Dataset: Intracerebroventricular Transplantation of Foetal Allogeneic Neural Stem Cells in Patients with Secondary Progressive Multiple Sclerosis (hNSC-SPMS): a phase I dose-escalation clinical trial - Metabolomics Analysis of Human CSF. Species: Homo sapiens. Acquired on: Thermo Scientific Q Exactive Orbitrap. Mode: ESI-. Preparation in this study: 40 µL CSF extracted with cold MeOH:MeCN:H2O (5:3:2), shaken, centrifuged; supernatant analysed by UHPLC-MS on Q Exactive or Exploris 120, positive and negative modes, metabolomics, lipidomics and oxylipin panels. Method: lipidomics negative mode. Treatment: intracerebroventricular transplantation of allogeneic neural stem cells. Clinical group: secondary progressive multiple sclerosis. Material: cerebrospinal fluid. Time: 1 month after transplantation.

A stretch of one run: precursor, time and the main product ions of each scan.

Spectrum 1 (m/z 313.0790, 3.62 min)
- dominant, >60%: 91.0206
- minor, 5-25%: 74.9894, 93.0000, 223.0285
- trace, <5%: 306.1886

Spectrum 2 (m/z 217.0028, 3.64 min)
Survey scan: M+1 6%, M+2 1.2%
- dominant, >60%: 59.0124
- major, 25-60%: 174.9916
- minor, 5-25%: 217.0024
- trace, <5%: 61.9869, 132.9809, 134.8555

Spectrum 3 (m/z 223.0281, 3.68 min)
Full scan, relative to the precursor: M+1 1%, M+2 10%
- dominant, >60%: 223.0279
- trace, <5%: 59.0122, 74.9893, 93.0002, 149.0085, 206.9969

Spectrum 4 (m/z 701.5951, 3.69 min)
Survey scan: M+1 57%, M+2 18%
- dominant, >60%: 59.0125, 641.5728
- major, 25-60%: 387.2751, 561.9988, 625.1763

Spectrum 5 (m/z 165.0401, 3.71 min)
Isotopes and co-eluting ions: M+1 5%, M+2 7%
- dominant, >60%: 149.0085
- minor, 5-25%: 93.0000, 165.0401
- trace, <5%: 74.9893, 91.0206, 150.0090

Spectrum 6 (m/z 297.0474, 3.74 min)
- dominant, >60%: 149.0086, 297.0471
- major, 25-60%: 264.9848
- minor, 5-25%: 268.9473

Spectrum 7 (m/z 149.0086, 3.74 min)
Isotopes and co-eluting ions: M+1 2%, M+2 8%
- dominant, >60%: 149.0086
- minor, 5-25%: 65.0131, 93.0003
- trace, <5%: 61.0787, 65.9970, 74.9892, 99.9906, 106.0354, 140.8168

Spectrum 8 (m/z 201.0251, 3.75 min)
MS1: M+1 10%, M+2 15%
- dominant, >60%: 59.0124
- minor, 5-25%: 159.0139, 201.0248
- trace, <5%: 157.0346

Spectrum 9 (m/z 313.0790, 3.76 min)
- dominant, >60%: 91.0207
- minor, 5-25%: 74.9893, 92.9999, 223.0284
- trace, <5%: 55.9052, 59.9660, 89.9998, 246.9818, 261.9737, 274.8378

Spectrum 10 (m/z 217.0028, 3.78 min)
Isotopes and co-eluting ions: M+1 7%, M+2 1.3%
- dominant, >60%: 59.0124
- major, 25-60%: 174.9915
- minor, 5-25%: 217.0029
- trace, <5%: 61.9869, 132.9809, 185.1060

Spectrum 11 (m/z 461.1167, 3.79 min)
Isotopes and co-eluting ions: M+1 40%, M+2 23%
- dominant, >60%: 89.0414, 371.0664
- major, 25-60%: 281.0163
- minor, 5-25%: 282.9956, 339.0042, 355.0349, 445.0859
- trace, <5%: 56.9031, 96.9913, 121.1548, 264.9832, 299.0255, 321.6702, 461.1150

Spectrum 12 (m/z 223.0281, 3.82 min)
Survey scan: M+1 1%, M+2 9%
- dominant, >60%: 223.0280
- trace, <5%: 59.0124, 61.9869, 74.9893, 92.9999, 149.0086, 206.9960

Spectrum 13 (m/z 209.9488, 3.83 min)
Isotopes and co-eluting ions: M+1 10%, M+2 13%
- dominant, >60%: 61.9869
- major, 25-60%: 209.9487
- trace, <5%: 91.0576

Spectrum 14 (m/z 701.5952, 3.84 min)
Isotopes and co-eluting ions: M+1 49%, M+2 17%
- dominant, >60%: 59.0124
- major, 25-60%: 290.6043, 641.5739
- minor, 5-25%: 60.3619, 74.5816, 80.7294, 82.6905, 82.8225, 84.2908, 106.2533, 110.1835, 110.5740, 223.9499

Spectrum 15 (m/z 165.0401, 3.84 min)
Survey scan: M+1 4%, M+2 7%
- dominant, >60%: 149.0085
- minor, 5-25%: 74.9893, 92.9999, 165.0399
- trace, <5%: 91.0206, 150.0088

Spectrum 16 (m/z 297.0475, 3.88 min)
- dominant, >60%: 297.0477
- major, 25-60%: 137.0975, 149.0083, 264.9846
- minor, 5-25%: 87.9235

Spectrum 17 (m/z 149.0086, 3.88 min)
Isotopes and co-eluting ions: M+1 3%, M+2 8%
- dominant, >60%: 149.0086
- minor, 5-25%: 65.0131, 65.9971, 93.0000
- trace, <5%: 74.9894, 77.9686, 101.0686, 106.1366, 109.1056, 116.8525, 133.0648

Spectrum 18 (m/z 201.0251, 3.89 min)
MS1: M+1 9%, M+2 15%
- dominant, >60%: 59.0124
- minor, 5-25%: 157.0348, 159.0140, 201.0249

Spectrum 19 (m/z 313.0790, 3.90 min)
- dominant, >60%: 91.0207
- minor, 5-25%: 74.9894, 93.0001
- trace, <5%: 76.9402

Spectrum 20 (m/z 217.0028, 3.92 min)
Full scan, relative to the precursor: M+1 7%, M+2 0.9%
- dominant, >60%: 59.0124
- major, 25-60%: 174.9917
- minor, 5-25%: 217.0024
- trace, <5%: 61.9870, 122.9281, 132.9801

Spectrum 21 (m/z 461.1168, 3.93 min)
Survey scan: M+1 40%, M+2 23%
- dominant, >60%: 89.0414, 371.0661
- minor, 5-25%: 281.0155, 282.9947, 339.0042, 355.0361, 445.0862
- trace, <5%: 66.9353, 85.1102, 102.9261, 121.8689, 142.9518, 218.8186, 357.0142, 360.8329

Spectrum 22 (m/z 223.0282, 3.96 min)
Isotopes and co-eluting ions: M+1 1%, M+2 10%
- dominant, >60%: 223.0280
- trace, <5%: 59.0124, 61.9868, 74.9892, 92.9999, 149.0083, 150.9873, 206.9965

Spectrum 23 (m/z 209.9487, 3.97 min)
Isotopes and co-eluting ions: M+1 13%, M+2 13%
- dominant, >60%: 61.9869
- major, 25-60%: 209.9487
- trace, <5%: 69.0564, 113.1141

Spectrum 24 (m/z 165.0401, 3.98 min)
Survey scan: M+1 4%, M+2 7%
- dominant, >60%: 149.0085
- minor, 5-25%: 74.9893, 91.0207, 92.9999, 165.0399
- trace, <5%: 150.0085

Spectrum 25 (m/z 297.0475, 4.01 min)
- dominant, >60%: 149.0086, 297.0470
- major, 25-60%: 264.9844, 280.8324, 281.0166

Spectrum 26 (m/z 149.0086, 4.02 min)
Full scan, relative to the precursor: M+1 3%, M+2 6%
- dominant, >60%: 149.0085
- minor, 5-25%: 65.0130, 74.9893, 93.0000
- trace, <5%: 71.9739

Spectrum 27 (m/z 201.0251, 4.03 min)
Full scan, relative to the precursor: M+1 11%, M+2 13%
- dominant, >60%: 59.0124
- minor, 5-25%: 159.0141, 201.0247
- trace, <5%: 157.0345

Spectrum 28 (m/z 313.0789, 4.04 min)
- dominant, >60%: 91.0207
- minor, 5-25%: 74.9893, 93.0001, 223.0276
- trace, <5%: 54.0083, 92.9122, 219.2522, 295.0839

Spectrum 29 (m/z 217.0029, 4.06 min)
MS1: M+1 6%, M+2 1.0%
- dominant, >60%: 59.0124
- major, 25-60%: 174.9917
- minor, 5-25%: 217.0024
- trace, <5%: 61.9869, 132.9811

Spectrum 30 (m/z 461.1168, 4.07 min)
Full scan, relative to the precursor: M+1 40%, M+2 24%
- dominant, >60%: 89.0414, 371.0661
- major, 25-60%: 281.0156
- minor, 5-25%: 282.9951, 339.0032, 355.0359, 445.0858
- trace, <5%: 66.0405, 111.9732, 223.0265, 309.3321, 461.1173
